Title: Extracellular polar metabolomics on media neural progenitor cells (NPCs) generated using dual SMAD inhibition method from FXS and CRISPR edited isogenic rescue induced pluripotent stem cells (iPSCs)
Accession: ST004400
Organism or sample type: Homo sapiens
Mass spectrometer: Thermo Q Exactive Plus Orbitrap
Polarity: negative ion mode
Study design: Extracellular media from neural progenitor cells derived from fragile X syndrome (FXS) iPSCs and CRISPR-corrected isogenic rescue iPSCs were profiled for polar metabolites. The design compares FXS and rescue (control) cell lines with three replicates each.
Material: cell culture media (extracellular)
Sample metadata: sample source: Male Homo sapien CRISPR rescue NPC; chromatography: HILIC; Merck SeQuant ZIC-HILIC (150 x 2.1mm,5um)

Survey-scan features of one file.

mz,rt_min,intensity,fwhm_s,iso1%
323.047,8.77,6.6e4,8,-
136.990,8.77,6.6e4,6,-
339.012,8.77,5.5e4,7,-
92.024,8.79,6.5e5,6,-
91.029,8.79,5.7e5,6,-
138.066,8.79,1.9e5,19,-
94.003,8.79,1.6e5,7,-
116.024,8.79,1.6e5,23,-
74.992,8.79,1.4e5,6,-
148.062,8.79,1.1e5,29,-
162.077,8.79,9.6e4,7,-
183.067,8.79,9.1e4,26,-
84.019,8.79,8.3e4,7,-
169.050,8.79,7.4e4,6,-
187.097,8.79,7.2e4,6,-
203.093,8.79,7.1e4,11,-
204.088,8.79,6.6e4,11,-
203.056,8.79,6.3e4,7,-
352.997,8.79,6.1e4,10,-
171.077,8.79,6.0e4,16,-
150.055,8.79,5.9e4,10,-
383.973,8.82,4.1e5,10,18
305.996,8.82,1.3e5,10,-
474.147,8.82,1.2e5,16,31
89.013,8.82,9.9e4,7,-
177.040,8.82,9.6e4,26,-
287.050,8.84,4.3e5,8,9
154.011,8.84,4.2e5,13,-
94.976,8.84,2.4e5,13,-
94.976,8.84,2.0e5,23,-
133.026,8.84,1.4e5,10,-
327.978,8.84,6.9e4,14,-
331.014,8.84,5.5e4,9,-
461.951,8.85,1.4e5,11,-
210.931,8.87,3.4e5,90,-
146.027,8.87,1.5e5,22,-
89.042,8.87,1.3e5,14,-
95.012,8.87,9.1e4,13,-
192.013,8.87,8.5e4,22,-
309.032,8.87,8.2e4,8,-
519.938,8.87,7.2e4,17,-
187.987,8.87,6.9e4,10,-
131.980,8.87,6.4e4,9,-
287.038,8.87,6.4e4,9,-
157.030,8.87,5.8e4,16,-
102.026,8.87,5.8e4,6,-
110.043,8.89,9.6e4,7,-
162.030,8.89,5.9e4,6,-
181.061,8.89,5.8e4,20,-
441.961,8.89,2.1e5,19,22
95.012,8.91,9.5e4,9,-
195.905,8.91,6.0e4,16,-
363.984,8.94,3.9e5,17,-
172.949,8.94,9.0e4,11,-
94.970,8.94,8.2e4,10,-
132.037,8.94,7.0e4,13,-
91.029,8.96,6.9e5,10,-
120.056,8.96,4.0e5,12,-
135.030,8.96,1.9e5,26,-
94.003,8.96,1.6e5,4,-
76.003,8.96,1.4e5,4,-
135.067,8.96,1.0e5,14,-
138.030,8.96,1.0e5,9,-
176.046,8.96,9.0e4,14,-
151.062,8.96,8.8e4,9,-
92.974,8.96,8.4e4,29,-
162.077,8.96,7.4e4,9,-
187.097,8.96,7.2e4,9,-
153.030,8.96,6.9e4,10,-
150.041,8.96,6.9e4,26,-
170.081,8.96,6.2e4,14,-
158.126,8.96,5.9e4,12,-
135.970,8.99,2.1e5,109,-
158.071,8.99,7.3e4,17,-
308.099,8.99,7.0e4,12,-
203.056,8.99,6.7e4,22,-
175.016,9.01,8.7e4,12,-
156.056,9.01,8.5e4,13,-
211.999,9.01,8.3e4,12,-
117.054,9.01,6.3e4,13,-
274.105,9.03,9.9e4,10,-
119.060,9.03,8.6e4,14,-
504.945,9.04,1.1e5,12,28
426.968,9.04,1.1e5,12,15
88.011,9.06,4.0e5,13,14
112.015,9.06,2.3e5,19,-
94.991,9.06,1.7e5,10,-
180.033,9.06,9.5e4,35,-
89.012,9.06,9.1e4,12,-
253.032,9.06,8.8e4,13,-
191.093,9.06,7.9e4,9,-
147.055,9.06,7.7e4,16,-
156.066,9.06,6.4e4,29,-
150.055,9.06,6.4e4,16,-
260.023,9.06,6.2e4,13,-
278.999,9.06,1.1e5,13,-
91.029,9.08,6.1e5,10,-
197.006,9.08,2.1e5,12,-
94.003,9.08,1.2e5,9,-
164.082,9.08,1.0e5,27,-
76.003,9.08,8.9e4,7,-
165.077,9.08,8.1e4,9,-
140.045,9.08,7.1e4,6,-
146.064,9.08,6.8e4,22,-
104.024,9.08,6.2e4,6,-
142.040,9.08,6.1e4,7,-
149.054,9.08,5.6e4,6,-
138.030,9.11,1.0e5,6,-
146.054,9.11,8.3e4,17,-
92.974,9.11,7.2e4,16,-
169.051,9.13,6.8e4,9,-
143.070,9.15,9.9e4,89,-
110.043,9.15,8.2e4,10,-
203.093,9.15,7.2e4,6,-
153.030,9.15,7.1e4,27,-
162.959,9.15,6.4e4,7,-
234.932,9.15,5.7e4,10,-
148.032,9.15,5.4e4,16,-
129.018,9.18,5.5e5,13,-
94.991,9.18,1.5e5,9,-
94.986,9.18,6.4e4,6,-
174.946,9.18,6.0e4,12,-
154.940,9.18,5.5e4,9,-
296.038,9.20,3.2e5,21,-
94.976,9.20,2.7e5,14,-
131.090,9.20,7.4e4,10,-
79.956,9.20,6.9e4,27,-
232.937,9.20,6.9e4,9,-
195.051,9.20,6.5e4,35,-
158.126,9.20,6.0e4,16,-
172.969,9.23,8.2e4,47,-
191.019,9.25,4.2e5,19,12
94.976,9.25,2.1e5,13,-
94.991,9.25,1.7e5,6,-
196.062,9.27,1.2e5,68,-
108.055,9.27,1.2e5,24,-
211.073,9.27,1.0e5,22,-
199.062,9.27,1.0e5,37,-
176.057,9.27,9.4e4,47,-
148.062,9.27,9.0e4,10,-
96.055,9.27,8.8e4,27,-
169.051,9.27,8.7e4,10,-
178.072,9.27,8.3e4,13,-
209.030,9.27,7.9e4,19,-
176.082,9.27,6.5e4,17,-
170.081,9.27,5.7e4,12,-
189.040,9.27,5.5e4,7,-
225.089,9.30,1.6e5,20,-
135.030,9.30,1.4e5,10,-
191.057,9.30,1.2e5,46,-
164.082,9.30,1.1e5,63,-
146.054,9.30,1.1e5,16,-
94.970,9.30,6.0e4,12,-
137.071,9.30,5.4e4,10,-
501.024,9.30,7.2e4,10,-
523.006,9.30,6.5e4,10,16
260.999,9.32,6.1e5,14,7
151.984,9.32,3.7e5,13,-
544.987,9.32,6.8e4,10,19
490.960,9.32,6.7e4,10,18
456.947,9.32,5.4e4,13,-
240.015,9.33,6.4e4,12,-
77.968,9.35,5.6e5,119,-
78.965,9.35,4.4e5,35,-
300.991,9.35,1.0e5,13,-
158.071,9.35,9.6e4,7,-
74.006,9.35,8.8e4,12,-
122.007,9.35,8.0e4,12,-
162.030,9.35,7.5e4,7,-
117.996,9.35,6.8e4,12,-
198.954,9.35,6.0e4,12,-
111.044,9.35,5.8e4,9,-
352.858,9.37,7.8e4,39,-
177.040,9.37,7.7e4,47,-
262.994,9.37,7.0e4,13,-
195.905,9.37,6.9e4,16,-
185.154,9.37,5.7e4,12,-
370.869,9.42,4.2e5,102,-
308.155,9.42,1.3e5,12,-
258.921,9.42,6.2e4,126,-
146.064,9.42,5.9e4,16,-
235.953,9.42,5.6e4,14,-
133.051,9.44,5.4e5,16,-
312.899,9.44,2.0e5,103,-
119.060,9.44,1.5e5,17,-
212.094,9.44,1.2e5,47,-
200.093,9.44,1.2e5,24,-
172.949,9.44,1.1e5,9,-
155.035,9.44,1.0e5,7,-
158.035,9.44,9.5e4,19,-
172.051,9.44,8.3e4,9,-
136.990,9.44,6.9e4,10,-
117.045,9.44,6.5e4,10,-
149.035,9.44,5.8e4,7,-
75.007,9.47,6.6e5,10,-
93.033,9.47,5.4e5,24,-
286.912,9.47,4.2e5,101,-
134.972,9.47,1.2e5,111,-
287.912,9.47,8.2e4,50,-
136.039,9.47,8.1e4,33,-
199.073,9.47,8.1e4,24,-
188.093,9.47,6.8e4,14,-
268.901,9.47,6.4e4,36,-
150.937,9.47,5.6e4,9,-
133.050,9.49,4.4e5,40,-
103.002,9.49,4.2e5,16,-
288.909,9.49,2.1e5,47,-
134.959,9.49,8.6e4,108,-
165.077,9.49,8.4e4,19,-
203.093,9.49,8.4e4,24,-
213.078,9.49,7.3e4,29,-
194.939,9.51,4.0e5,85,-
94.003,9.51,1.4e5,16,-
430.836,9.51,9.6e4,41,-
162.959,9.51,9.0e4,44,-
372.866,9.51,8.2e4,99,-
193.035,9.51,8.2e4,35,-
91.039,9.51,6.1e4,23,-
84.019,9.51,5.8e4,6,-
156.954,9.51,5.7e4,7,-
94.991,9.54,2.1e5,10,-
333.059,9.54,7.2e4,9,-
366.886,9.54,6.6e4,30,-
94.976,9.56,2.1e5,12,-
172.949,9.56,1.2e5,7,-
76.003,9.56,8.0e4,14,-
134.035,9.59,6.3e5,24,-
166.050,9.59,8.1e4,73,-
136.935,9.59,6.8e4,33,-
122.071,9.59,5.5e4,7,-
180.077,9.59,5.4e4,7,-
175.062,9.61,3.6e5,27,-
108.019,9.61,3.3e5,26,-
162.066,9.61,2.9e5,27,-
172.062,9.61,2.6e5,46,-
135.030,9.61,1.6e5,17,-
116.024,9.61,1.6e5,26,-
152.045,9.61,1.6e5,16,-
150.030,9.61,1.6e5,6,-
134.071,9.61,1.4e5,26,-
161.082,9.61,1.3e5,26,-
132.019,9.61,1.3e5,6,-
166.061,9.61,1.2e5,26,-
111.055,9.61,1.2e5,62,-
174.066,9.61,1.0e5,26,-
142.040,9.61,9.8e4,14,-
204.088,9.61,9.7e4,16,-
162.077,9.61,9.5e4,26,-
135.066,9.61,9.4e4,24,-
140.045,9.61,8.6e4,10,-
158.071,9.61,8.0e4,6,-
176.046,9.61,7.7e4,16,-
182.046,9.61,7.2e4,9,-
203.057,9.61,7.0e4,14,-
149.054,9.61,6.9e4,6,-
123.030,9.61,6.3e4,6,-
225.985,9.61,6.0e4,7,-
141.066,9.61,5.9e4,7,-
94.040,9.61,5.9e4,9,-
126.019,9.61,5.4e4,12,-
182.996,9.63,1.1e5,17,-
142.980,9.63,1.1e5,12,-
162.030,9.63,7.9e4,12,-
137.986,9.63,7.1e4,10,-
152.034,9.63,6.6e4,24,-
150.041,9.63,6.5e4,7,-
239.023,9.66,1.1e5,10,-
241.030,9.66,6.9e4,13,-
114.027,9.66,6.1e4,30,-
359.120,9.66,1.5e5,7,18
317.000,9.66,8.5e4,13,-
221.012,9.68,4.6e5,12,7
215.032,9.68,3.7e5,14,-
201.037,9.68,1.5e5,12,-
217.029,9.68,1.5e5,13,-
298.990,9.68,1.1e5,10,-
95.012,9.68,7.9e4,9,-
131.090,9.68,6.3e4,30,-
235.013,9.68,6.2e4,12,-
295.888,9.68,6.0e4,99,-
145.061,9.71,6.7e5,7,-
94.976,9.71,2.1e5,16,-
170.081,9.71,6.4e4,9,-
232.937,9.71,6.2e4,43,-
138.055,9.71,5.8e4,13,-
401.070,9.73,3.6e5,11,13
158.046,9.73,1.7e5,46,-
211.073,9.73,1.1e5,16,-
205.073,9.73,9.1e4,6,-
136.935,9.73,8.8e4,60,-
213.078,9.73,8.7e4,19,-
234.933,9.73,8.6e4,13,-
165.066,9.73,7.0e4,69,-
153.030,9.73,6.7e4,19,-
215.056,9.73,5.6e4,6,-
91.029,9.75,6.9e5,7,-
75.007,9.75,6.5e5,14,-
116.024,9.75,1.6e5,6,-
150.030,9.75,1.4e5,6,-
133.059,9.75,1.4e5,6,-
191.093,9.75,9.1e4,14,-
95.012,9.75,7.3e4,6,-
158.071,9.75,7.0e4,23,-
117.054,9.75,6.7e4,26,-
147.055,9.75,6.5e4,10,-
212.937,9.75,6.3e4,24,-
122.975,9.78,3.4e5,136,-
172.964,9.78,1.4e5,13,-
313.931,9.78,9.9e4,108,-
199.073,9.78,9.1e4,16,-
120.995,9.78,7.9e4,29,-
133.991,9.78,6.8e4,22,-
272.883,9.78,6.7e4,136,-
185.154,9.78,6.7e4,24,-
79.956,9.78,6.4e4,26,-
130.035,9.80,5.9e4,14,-
220.101,9.80,5.9e4,11,-
156.954,9.80,5.6e4,7,-
180.066,9.83,7.1e4,16,-
228.915,9.83,6.6e4,85,-
131.045,9.83,6.2e4,9,-
183.974,9.83,5.5e4,7,-
94.976,9.87,2.5e5,16,-
95.012,9.87,9.1e4,16,-
154.940,9.87,6.8e4,7,-
135.029,9.90,5.4e5,17,-
152.985,9.90,1.3e5,11,-
136.990,9.90,6.2e4,32,-
121.040,9.92,7.0e5,6,9
93.033,9.92,5.3e5,11,-
120.065,9.92,4.9e5,122,-
180.033,9.92,1.1e5,32,-
119.060,9.92,9.1e4,10,-
185.111,9.92,9.0e4,122,-
89.013,9.92,9.0e4,7,-
203.093,9.92,7.1e4,10,-
207.014,9.92,6.9e4,7,-
156.954,9.92,5.5e4,7,-
91.029,9.94,6.4e5,24,-
158.035,9.94,7.1e4,9,-
176.057,9.94,6.1e4,7,-
220.083,9.94,5.9e4,17,-
135.019,9.94,5.9e4,6,-
217.072,9.94,5.7e4,13,-
182.046,9.94,5.5e4,9,-
75.007,9.97,6.4e5,10,-
94.991,9.97,2.3e5,6,-
94.976,9.97,2.0e5,14,-
156.951,9.97,1.2e5,99,-
193.090,9.97,9.4e4,66,-
177.040,9.97,9.2e4,19,-
167.057,9.97,7.9e4,63,-
234.928,9.97,7.3e4,95,-
126.018,9.97,7.1e4,9,-
78.965,9.99,4.2e5,19,-
215.114,9.99,3.1e5,13,-
264.101,10.02,1.6e5,38,-
357.139,10.02,7.0e4,13,-
158.126,10.02,6.0e4,6,-
170.081,10.02,5.6e4,16,-
263.161,10.02,1.2e5,11,11
124.039,10.04,4.4e5,17,-
235.953,10.04,6.2e4,24,-
187.108,10.06,3.9e5,16,-
138.019,10.06,1.0e5,142,-
217.109,10.06,8.6e4,6,-
138.055,10.06,8.4e4,21,-
211.073,10.06,8.1e4,4,-
149.035,10.06,7.1e4,16,-
154.050,10.06,7.1e4,70,-
154.940,10.06,6.3e4,10,-
131.090,10.06,6.2e4,27,-
274.880,10.06,6.0e4,99,-
282.111,10.07,2.6e5,32,5
145.097,10.09,1.0e5,17,-
136.039,10.09,7.9e4,20,-
78.973,10.09,7.4e4,23,-
132.037,10.09,6.9e4,13,-
140.045,10.09,6.8e4,6,-
265.093,10.09,6.4e4,26,-
195.905,10.09,5.6e4,19,-
213.984,10.11,7.2e5,13,-
156.943,10.11,6.2e5,103,-
234.921,10.11,5.4e5,99,-
251.097,10.11,3.4e5,30,-
94.991,10.11,1.9e5,4,-
283.104,10.11,9.8e4,20,-
175.953,10.11,9.0e4,95,-
235.921,10.11,7.4e4,93,-
74.989,10.11,5.9e4,9,-
121.040,10.14,7.1e5,26,-
88.039,10.14,3.6e5,33,-
135.066,10.14,9.7e4,13,-
154.086,10.14,7.2e4,82,-
75.007,10.16,5.7e5,6,-
133.050,10.16,5.2e5,17,-
78.965,10.16,3.7e5,9,-
165.077,10.16,1.2e5,14,-
89.013,10.16,1.2e5,11,-
252.100,10.16,8.1e4,31,-
